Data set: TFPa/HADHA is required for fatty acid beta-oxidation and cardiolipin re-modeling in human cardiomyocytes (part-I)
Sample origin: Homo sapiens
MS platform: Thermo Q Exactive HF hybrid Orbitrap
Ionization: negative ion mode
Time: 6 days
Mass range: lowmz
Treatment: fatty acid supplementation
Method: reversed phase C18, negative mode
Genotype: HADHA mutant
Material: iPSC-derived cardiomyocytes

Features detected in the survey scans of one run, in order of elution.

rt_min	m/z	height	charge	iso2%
9.24	819.641	3.5e5	1	25
9.24	405.304	1.9e5	-	-
9.24	493.359	1.5e5	-	-
9.24	113.060	1.3e5	-	-
9.24	862.683	1.3e5	-	-
9.24	239.095	1.3e5	-	-
9.24	258.252	1.2e5	-	-
9.25	212.927	1.8e5	-	-
9.26	223.028	2.8e5	-	-
9.26	239.059	1.0e6	-	-
9.26	165.040	6.2e5	-	-
9.26	313.078	4.9e5	1	-
9.26	116.920	1.8e5	-	-
9.26	150.001	1.3e5	-	-
9.27	212.132	8.4e5	-	-
9.27	208.354	1.3e5	-	-
9.27	403.307	1.3e5	-	-
9.28	215.896	1.5e5	-	-
9.29	619.462	1.5e5	-	-
9.31	127.036	1.9e5	-	-
9.32	116.927	7.4e5	-	-
9.32	129.055	1.4e5	-	-
9.32	123.055	1.2e5	-	-
9.34	212.052	1.4e5	-	-
9.40	145.051	1.5e5	-	-
9.40	140.985	1.3e5	-	-
9.41	369.241	9.6e5	1	-
9.41	379.280	2.9e5	-	-
9.41	795.596	1.9e5	1	-
9.41	705.554	1.8e5	-	-
9.41	352.978	1.6e5	-	-
9.41	493.359	1.5e5	-	-
9.41	172.993	1.5e5	-	-
9.41	891.680	1.5e5	-	-
9.41	558.329	1.3e5	-	-
9.41	701.496	1.2e5	-	-
9.42	141.052	2.6e5	-	-
9.42	121.040	1.9e5	-	-
9.42	208.354	1.4e5	-	-
9.43	212.132	8.0e5	-	-
